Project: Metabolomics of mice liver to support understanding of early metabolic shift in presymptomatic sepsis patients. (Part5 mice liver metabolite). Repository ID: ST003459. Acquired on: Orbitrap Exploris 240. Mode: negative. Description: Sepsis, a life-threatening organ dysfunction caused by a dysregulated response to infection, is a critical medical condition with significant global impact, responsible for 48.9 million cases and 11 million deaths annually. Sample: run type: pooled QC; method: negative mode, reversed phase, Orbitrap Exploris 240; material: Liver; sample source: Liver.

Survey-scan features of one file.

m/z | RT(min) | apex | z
462.182 | 6.37 | 1.6e5 | -
121.029 | 6.37 | 8.3e4 | -
243.890 | 6.37 | 8.2e4 | -
869.454 | 6.37 | 8.1e4 | -
724.880 | 6.37 | 7.5e4 | 2
910.465 | 6.37 | 5.1e4 | -
571.799 | 6.37 | 4.8e4 | -
233.861 | 6.37 | 4.7e4 | -
505.192 | 6.37 | 4.1e4 | -
408.063 | 6.38 | 9.7e4 | -
398.034 | 6.38 | 8.3e4 | -
259.130 | 6.38 | 7.6e4 | -
317.126 | 6.38 | 7.1e4 | -
471.189 | 6.38 | 6.9e4 | -
126.881 | 6.39 | 2.9e5 | -
327.135 | 6.39 | 1.6e5 | -
193.877 | 6.39 | 1.4e5 | -
138.907 | 6.39 | 1.3e5 | -
364.188 | 6.39 | 1.1e5 | 1
630.289 | 6.39 | 1.1e5 | -
331.141 | 6.39 | 9.7e4 | -
271.929 | 6.39 | 5.8e4 | -
163.929 | 6.40 | 7.9e4 | -
808.978 | 6.40 | 5.0e4 | 2
401.204 | 6.40 | 4.1e4 | -
149.887 | 6.41 | 1.3e5 | -
372.214 | 6.41 | 6.4e4 | -
261.128 | 6.42 | 2.5e5 | -
277.123 | 6.42 | 1.7e5 | -
313.100 | 6.42 | 1.1e5 | -
300.193 | 6.42 | 8.9e4 | -
647.327 | 6.42 | 7.7e4 | -
418.124 | 6.42 | 7.5e4 | -
385.246 | 6.42 | 6.0e4 | -
234.924 | 6.42 | 5.4e4 | -
414.186 | 6.42 | 4.6e4 | -
537.242 | 6.43 | 9.0e4 | -
832.469 | 6.43 | 6.3e4 | -
834.484 | 6.43 | 5.0e4 | -
407.144 | 6.45 | 9.0e4 | -
428.045 | 6.45 | 8.4e4 | -
390.171 | 6.45 | 7.3e4 | -
784.379 | 6.45 | 6.1e4 | 2
267.947 | 6.45 | 4.4e4 | -
331.036 | 6.46 | 1.8e5 | -
268.096 | 6.46 | 1.5e5 | -
356.984 | 6.46 | 1.4e5 | -
438.073 | 6.46 | 1.2e5 | -
158.082 | 6.46 | 1.0e5 | -
321.007 | 6.46 | 8.8e4 | -
278.125 | 6.46 | 5.7e4 | -
393.076 | 6.46 | 5.2e4 | -
383.047 | 6.46 | 5.1e4 | -
422.194 | 6.46 | 4.9e4 | -
213.964 | 6.47 | 1.4e5 | -
332.125 | 6.47 | 9.7e4 | -
314.209 | 6.47 | 8.3e4 | -
366.180 | 6.47 | 4.4e4 | -
126.881 | 6.48 | 2.6e5 | -
388.094 | 6.48 | 2.5e5 | -
348.160 | 6.48 | 7.0e4 | -
504.210 | 6.48 | 5.5e4 | -
378.065 | 6.49 | 1.6e5 | -
357.214 | 6.49 | 1.5e5 | -
332.165 | 6.49 | 8.2e4 | -
375.170 | 6.49 | 7.2e4 | -
269.975 | 6.49 | 4.3e4 | -
396.022 | 6.50 | 2.9e5 | -
504.260 | 6.50 | 1.4e5 | -
531.279 | 6.50 | 1.4e5 | -
398.018 | 6.50 | 1.0e5 | -
456.294 | 6.50 | 8.0e4 | -
329.116 | 6.50 | 6.9e4 | -
375.121 | 6.51 | 2.6e5 | -
754.447 | 6.51 | 1.1e5 | -
271.166 | 6.51 | 8.5e4 | -
421.223 | 6.51 | 7.2e4 | -
644.306 | 6.51 | 5.6e4 | -
371.266 | 6.51 | 4.7e4 | -
626.389 | 6.52 | 2.8e5 | 1
388.005 | 6.52 | 2.4e5 | -
377.133 | 6.52 | 2.1e5 | -
544.300 | 6.52 | 1.7e5 | -
499.239 | 6.52 | 1.7e5 | 1
331.128 | 6.52 | 1.6e5 | -
390.002 | 6.52 | 1.4e5 | 1
307.130 | 6.52 | 1.1e5 | -
392.219 | 6.52 | 8.7e4 | -
318.110 | 6.52 | 8.0e4 | -
399.115 | 6.52 | 7.8e4 | -
406.067 | 6.52 | 6.0e4 | -
257.049 | 6.52 | 5.9e4 | -
448.242 | 6.52 | 5.4e4 | -
476.049 | 6.52 | 5.1e4 | -
390.170 | 6.52 | 5.1e4 | -
614.316 | 6.52 | 4.9e4 | -
396.038 | 6.52 | 4.5e4 | -
363.065 | 6.53 | 1.6e5 | -
341.968 | 6.53 | 1.2e5 | -
389.013 | 6.53 | 1.2e5 | -
353.036 | 6.53 | 1.1e5 | -
331.939 | 6.53 | 8.5e4 | -
365.065 | 6.53 | 8.0e4 | -
364.188 | 6.53 | 7.2e4 | -
440.035 | 6.53 | 7.1e4 | -
431.053 | 6.53 | 6.4e4 | -
865.910 | 6.53 | 6.3e4 | 2
709.877 | 6.53 | 6.1e4 | 2
321.911 | 6.53 | 5.6e4 | -
671.344 | 6.53 | 4.8e4 | -
489.236 | 6.55 | 2.0e5 | -
358.198 | 6.55 | 1.9e5 | -
188.093 | 6.55 | 7.0e4 | -
137.024 | 6.55 | 5.1e4 | -
343.199 | 6.56 | 2.8e5 | -
419.197 | 6.56 | 1.9e5 | -
385.246 | 6.56 | 1.5e5 | 1
457.191 | 6.56 | 4.7e4 | -
478.181 | 6.56 | 4.7e4 | -
780.918 | 6.57 | 1.1e5 | 2
92.920 | 6.57 | 9.2e4 | -
645.347 | 6.57 | 7.8e4 | -
522.270 | 6.57 | 5.0e4 | -
953.523 | 6.57 | 3.9e4 | -
330.204 | 6.58 | 2.0e5 | -
599.198 | 6.58 | 1.9e5 | -
710.335 | 6.58 | 1.4e5 | -
632.319 | 6.58 | 1.3e5 | -
444.196 | 6.58 | 1.0e5 | -
779.388 | 6.58 | 9.8e4 | 2
642.347 | 6.58 | 8.6e4 | -
521.182 | 6.58 | 7.7e4 | -
659.337 | 6.58 | 7.7e4 | -
472.278 | 6.58 | 7.2e4 | -
548.200 | 6.58 | 7.1e4 | -
430.181 | 6.58 | 5.7e4 | -
316.188 | 6.59 | 1.7e5 | -
931.453 | 6.59 | 1.7e5 | 1
514.300 | 6.59 | 1.1e5 | -
334.177 | 6.59 | 7.2e4 | -
187.007 | 6.59 | 6.6e4 | -
431.215 | 6.59 | 6.4e4 | -
472.058 | 6.59 | 6.4e4 | -
544.187 | 6.59 | 4.9e4 | -
422.193 | 6.59 | 4.6e4 | -
586.268 | 6.60 | 2.7e5 | -
357.164 | 6.60 | 2.6e5 | -
368.036 | 6.60 | 2.0e5 | -
343.096 | 6.60 | 1.9e5 | -
576.239 | 6.60 | 1.7e5 | 1
311.159 | 6.60 | 1.5e5 | -
333.068 | 6.60 | 1.3e5 | -
414.186 | 6.60 | 1.2e5 | -
369.044 | 6.60 | 1.1e5 | -
370.033 | 6.60 | 1.0e5 | -
342.088 | 6.60 | 8.6e4 | -
345.096 | 6.60 | 8.5e4 | -
386.099 | 6.60 | 8.2e4 | -
411.084 | 6.60 | 8.2e4 | -
379.146 | 6.60 | 8.0e4 | -
371.041 | 6.60 | 7.4e4 | -
401.071 | 6.60 | 7.3e4 | 1
489.027 | 6.60 | 6.4e4 | -
470.310 | 6.60 | 6.4e4 | -
456.081 | 6.60 | 6.3e4 | -
359.141 | 6.60 | 5.9e4 | -
458.212 | 6.60 | 5.8e4 | -
384.099 | 6.60 | 5.7e4 | -
392.050 | 6.60 | 5.3e4 | -
279.148 | 6.60 | 4.9e4 | -
244.168 | 6.60 | 4.2e4 | -
366.146 | 6.61 | 2.5e5 | 1
644.306 | 6.61 | 1.1e5 | -
530.188 | 6.61 | 8.1e4 | -
286.177 | 6.61 | 7.3e4 | -
501.247 | 6.61 | 5.5e4 | -
370.154 | 6.61 | 5.2e4 | -
448.170 | 6.61 | 4.9e4 | -
380.182 | 6.61 | 4.5e4 | -
399.273 | 6.62 | 2.0e5 | -
371.266 | 6.62 | 1.5e5 | -
680.818 | 6.62 | 1.0e5 | 2
480.139 | 6.62 | 7.1e4 | -
407.193 | 6.62 | 5.8e4 | -
333.113 | 6.63 | 8.1e4 | -
754.402 | 6.63 | 6.3e4 | -
259.130 | 6.64 | 1.3e5 | -
489.125 | 6.64 | 1.2e5 | -
525.341 | 6.64 | 7.8e4 | -
421.209 | 6.64 | 7.3e4 | -
858.460 | 6.64 | 5.8e4 | -
829.447 | 6.64 | 4.5e4 | -
102.949 | 6.66 | 3.0e5 | -
334.123 | 6.66 | 2.1e5 | -
326.209 | 6.66 | 1.8e5 | -
430.181 | 6.66 | 1.2e5 | -
371.230 | 6.66 | 1.1e5 | -
865.520 | 6.66 | 1.0e5 | -
897.452 | 6.66 | 9.1e4 | 2
485.223 | 6.66 | 7.9e4 | -
279.084 | 6.66 | 7.6e4 | -
440.202 | 6.66 | 6.5e4 | -
357.214 | 6.66 | 5.1e4 | -
314.209 | 6.67 | 1.3e5 | -
428.202 | 6.67 | 1.1e5 | -
328.224 | 6.67 | 9.7e4 | -
360.214 | 6.67 | 9.6e4 | -
350.185 | 6.67 | 8.7e4 | -
159.066 | 6.67 | 8.4e4 | -
443.252 | 6.67 | 6.3e4 | -
241.119 | 6.67 | 4.5e4 | -
905.462 | 6.67 | 4.3e4 | -
575.266 | 6.68 | 1.2e5 | 2
344.183 | 6.68 | 1.1e5 | -
445.231 | 6.68 | 7.5e4 | -
456.283 | 6.68 | 7.2e4 | -
373.188 | 6.68 | 7.2e4 | -
429.235 | 6.68 | 6.7e4 | -
390.204 | 6.68 | 5.3e4 | -
343.096 | 6.69 | 2.7e5 | -
885.488 | 6.69 | 2.3e5 | 1
311.159 | 6.69 | 2.1e5 | -
333.068 | 6.69 | 2.0e5 | -
368.036 | 6.69 | 1.6e5 | -
386.099 | 6.69 | 1.4e5 | -
379.146 | 6.69 | 1.3e5 | -
784.440 | 6.69 | 1.2e5 | -
345.096 | 6.69 | 1.1e5 | -
342.088 | 6.69 | 1.1e5 | -
370.033 | 6.69 | 9.7e4 | -
384.100 | 6.69 | 9.4e4 | -
371.041 | 6.69 | 9.4e4 | -
411.084 | 6.69 | 9.3e4 | -
392.183 | 6.69 | 8.8e4 | -
670.312 | 6.69 | 8.4e4 | 2
548.271 | 6.69 | 8.4e4 | 1
558.388 | 6.69 | 7.3e4 | -
456.081 | 6.69 | 6.3e4 | -
529.300 | 6.69 | 6.1e4 | -
699.864 | 6.69 | 5.0e4 | 2
376.070 | 6.69 | 4.5e4 | -
759.406 | 6.70 | 1.5e5 | -
619.307 | 6.70 | 1.1e5 | -
487.109 | 6.70 | 1.1e5 | -
286.177 | 6.70 | 1.0e5 | -
409.091 | 6.70 | 8.7e4 | -
701.893 | 6.70 | 7.7e4 | -
364.188 | 6.70 | 6.8e4 | -
436.111 | 6.70 | 6.5e4 | -
283.084 | 6.70 | 6.0e4 | -
472.174 | 6.71 | 2.1e5 | -
366.180 | 6.71 | 1.5e5 | -
393.199 | 6.71 | 1.2e5 | 1
503.180 | 6.71 | 9.7e4 | -
657.846 | 6.71 | 9.3e4 | 2
440.035 | 6.71 | 8.6e4 | -
429.121 | 6.71 | 7.1e4 | -
394.157 | 6.71 | 6.0e4 | -
841.451 | 6.71 | 4.3e4 | -
435.239 | 6.72 | 6.4e4 | -
101.981 | 6.72 | 4.5e4 | -
405.251 | 6.73 | 8.7e4 | -
415.220 | 6.73 | 7.9e4 | -
479.299 | 6.73 | 7.0e4 | -
406.235 | 6.73 | 6.9e4 | -
341.935 | 6.73 | 5.6e4 | -
316.167 | 6.74 | 2.7e5 | -
371.230 | 6.74 | 1.2e5 | -
350.172 | 6.74 | 1.1e5 | -
121.029 | 6.74 | 1.0e5 | -
487.161 | 6.74 | 7.9e4 | -
225.008 | 6.74 | 7.4e4 | -
718.363 | 6.76 | 2.9e5 | 2
879.447 | 6.76 | 1.2e5 | 2
334.178 | 6.76 | 9.5e4 | -
452.238 | 6.76 | 9.4e4 | -
207.012 | 6.76 | 9.3e4 | -
384.251 | 6.76 | 7.4e4 | -
401.241 | 6.76 | 7.2e4 | -
753.882 | 6.76 | 6.8e4 | 2
414.181 | 6.76 | 6.7e4 | -
374.222 | 6.76 | 6.4e4 | -
332.165 | 6.76 | 5.8e4 | -
158.082 | 6.76 | 4.5e4 | -
413.241 | 6.76 | 4.0e4 | -
357.128 | 6.77 | 2.6e5 | -
521.299 | 6.77 | 2.5e5 | -
372.214 | 6.77 | 7.8e4 | -
420.083 | 6.77 | 4.8e4 | -
641.314 | 6.77 | 4.5e4 | -
412.050 | 6.78 | 3.0e5 | -
391.149 | 6.78 | 2.1e5 | -
822.485 | 6.78 | 2.0e5 | 2
377.081 | 6.78 | 1.3e5 | -
307.130 | 6.78 | 1.2e5 | -
360.193 | 6.78 | 1.1e5 | -
367.052 | 6.78 | 8.4e4 | -
403.028 | 6.78 | 5.9e4 | -
624.373 | 6.78 | 5.4e4 | -
690.800 | 6.78 | 4.1e4 | -
159.066 | 6.79 | 1.0e5 | -
472.242 | 6.79 | 1.0e5 | -
115.076 | 6.79 | 6.3e4 | -
168.989 | 6.79 | 4.6e4 | -
526.288 | 6.79 | 4.1e4 | -
677.425 | 6.79 | 3.9e4 | -
469.190 | 6.80 | 2.2e5 | -
433.213 | 6.80 | 1.9e5 | -
399.261 | 6.80 | 1.7e5 | -
496.209 | 6.80 | 1.6e5 | -
492.197 | 6.80 | 1.2e5 | 1
344.219 | 6.80 | 1.1e5 | -
314.172 | 6.80 | 9.1e4 | -
479.218 | 6.80 | 8.8e4 | -
321.095 | 6.80 | 5.1e4 | -
923.995 | 6.80 | 4.6e4 | -
903.470 | 6.80 | 4.6e4 | -
462.257 | 6.81 | 2.2e5 | 1
445.267 | 6.81 | 1.8e5 | -
364.201 | 6.81 | 1.4e5 | -
486.294 | 6.81 | 1.1e5 | -
391.220 | 6.81 | 1.1e5 | -
304.130 | 6.81 | 6.6e4 | -
458.244 | 6.81 | 6.1e4 | -
845.453 | 6.82 | 1.9e5 | 2
392.219 | 6.82 | 1.6e5 | -
362.176 | 6.82 | 1.1e5 | -
293.114 | 6.82 | 9.6e4 | -
503.252 | 6.82 | 8.0e4 | -
600.287 | 6.82 | 5.6e4 | -
522.271 | 6.82 | 4.9e4 | -
465.185 | 6.82 | 4.7e4 | -
476.169 | 6.82 | 4.6e4 | -
606.388 | 6.83 | 9.3e4 | -
271.065 | 6.83 | 5.9e4 | -
726.318 | 6.83 | 5.2e4 | -
837.457 | 6.83 | 4.6e4 | -
314.209 | 6.84 | 2.8e5 | -
377.081 | 6.84 | 1.5e5 | -
852.462 | 6.84 | 1.1e5 | -
345.143 | 6.84 | 1.1e5 | -
428.202 | 6.84 | 1.1e5 | -
592.372 | 6.84 | 1.0e5 | -
439.235 | 6.84 | 9.4e4 | -
402.021 | 6.84 | 8.7e4 | -
413.131 | 6.84 | 8.2e4 | -
545.227 | 6.84 | 7.9e4 | -
654.236 | 6.84 | 7.9e4 | -
563.194 | 6.84 | 6.3e4 | -
331.036 | 6.84 | 6.3e4 | -
377.041 | 6.84 | 6.2e4 | -
406.084 | 6.84 | 5.5e4 | -
418.084 | 6.84 | 5.5e4 | -
644.208 | 6.84 | 5.5e4 | -
796.371 | 6.84 | 4.8e4 | -
286.039 | 6.84 | 4.5e4 | -
467.210 | 6.84 | 3.9e4 | -
629.803 | 6.86 | 2.5e5 | 2
300.193 | 6.86 | 2.3e5 | 1
391.149 | 6.86 | 2.0e5 | 1
499.239 | 6.86 | 1.5e5 | -
230.140 | 6.86 | 1.2e5 | -
146.961 | 6.86 | 8.3e4 | -
236.979 | 6.86 | 7.2e4 | -
385.246 | 6.86 | 6.8e4 | -
421.223 | 6.86 | 6.8e4 | -
247.119 | 6.86 | 6.4e4 | -
119.908 | 6.86 | 6.3e4 | -
379.081 | 6.86 | 6.0e4 | -
313.133 | 6.86 | 5.9e4 | -
404.017 | 6.86 | 5.2e4 | -
445.068 | 6.86 | 4.9e4 | -
435.056 | 6.86 | 3.9e4 | -
372.214 | 6.87 | 8.3e4 | -
311.943 | 6.87 | 8.2e4 | -
357.948 | 6.87 | 7.6e4 | -
662.289 | 6.87 | 4.4e4 | -
432.139 | 6.87 | 4.0e4 | -
344.219 | 6.88 | 1.8e5 | -
584.292 | 6.88 | 1.7e5 | -
506.276 | 6.88 | 1.2e5 | -
429.236 | 6.88 | 1.1e5 | -
516.305 | 6.88 | 7.5e4 | -
318.146 | 6.88 | 7.3e4 | -
533.294 | 6.88 | 6.7e4 | -
470.299 | 6.88 | 6.3e4 | -
405.214 | 6.88 | 5.3e4 | -
462.186 | 6.88 | 3.9e4 | -
785.388 | 6.89 | 1.5e5 | 1
739.846 | 6.89 | 1.1e5 | 2
871.471 | 6.89 | 8.0e4 | -
401.220 | 6.89 | 7.1e4 | -
443.251 | 6.89 | 5.7e4 | -
217.108 | 6.89 | 4.6e4 | -
403.199 | 6.89 | 4.5e4 | -
756.906 | 6.89 | 4.1e4 | -
555.265 | 6.90 | 2.7e5 | 1
243.135 | 6.90 | 2.3e5 | -
477.249 | 6.90 | 2.2e5 | 1
362.209 | 6.90 | 1.8e5 | -
